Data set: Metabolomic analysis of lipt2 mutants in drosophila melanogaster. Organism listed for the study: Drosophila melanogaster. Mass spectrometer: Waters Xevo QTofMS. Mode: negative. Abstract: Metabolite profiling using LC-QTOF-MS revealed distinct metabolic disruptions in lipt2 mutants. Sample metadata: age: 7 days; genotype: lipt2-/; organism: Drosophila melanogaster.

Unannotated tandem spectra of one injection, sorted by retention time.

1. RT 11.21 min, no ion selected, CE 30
strong (>30%): 59.015 92.926 111.085
medium (5-30%): 94.923 102.961 108.900 110.893 118.987 126.999 129.095 132.935 141.017 160.840 162.835

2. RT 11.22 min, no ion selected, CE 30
strong (>30%): 59.014 108.903 111.078 160.843
medium (5-30%): 86.055 92.929 94.928 100.926 110.906 116.968 129.086 141.018 156.995 162.842

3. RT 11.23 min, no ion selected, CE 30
strong (>30%): 59.014 92.932 102.955 108.903 118.989 132.947 141.011 160.838 162.840 201.828
medium (5-30%): 94.924 100.935 101.014 111.082

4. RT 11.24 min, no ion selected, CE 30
strong (>30%): 59.015 92.929 108.904 110.897 126.996 141.022 162.836
medium (5-30%): 72.942 86.063 94.926 100.933 111.086 118.928 160.843

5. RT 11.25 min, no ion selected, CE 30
strong (>30%): 59.015 92.928 110.900 141.015 160.839 162.836
medium (5-30%): 94.923 100.930 102.949 108.899 111.084 126.996 156.991 201.824

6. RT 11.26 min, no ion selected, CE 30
strong (>30%): 59.015 94.931 108.906 126.998 141.017 156.988 160.845 162.842
medium (5-30%): 92.933 100.924 110.897 111.082 118.912 727.408

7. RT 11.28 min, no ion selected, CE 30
strong (>30%): 59.013 92.926 94.921 141.014 156.989 160.845 162.842 219.839
medium (5-30%): 71.011 102.961 108.904 118.977 126.995 142.971

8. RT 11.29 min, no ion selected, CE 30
strong (>30%): 59.014 92.926 94.926 160.840 162.839
medium (5-30%): 70.948 100.933 126.994 130.938 132.949 141.010 156.989 173.010 219.844

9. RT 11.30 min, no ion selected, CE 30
strong (>30%): 59.016 92.930 100.936 102.954 108.901 110.902 111.078 126.994 141.014 160.844 162.838 201.843 203.829
medium (5-30%): 101.011

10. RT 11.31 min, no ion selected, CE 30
strong (>30%): 59.016 92.927 94.924 108.904 110.903 141.019 160.847 162.838
medium (5-30%): 100.935 102.958 111.076 156.988 164.831 201.833

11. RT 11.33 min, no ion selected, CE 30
strong (>30%): 59.015 92.931 141.017 160.843 162.842
medium (5-30%): 93.042 94.923 102.950 108.899 111.080 116.959 118.932 156.989 201.840

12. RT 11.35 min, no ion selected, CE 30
strong (>30%): 59.013 92.927 110.897 141.018 160.843 162.839
medium (5-30%): 72.945 94.918 100.936 108.904 112.984 116.973 118.931 558.889
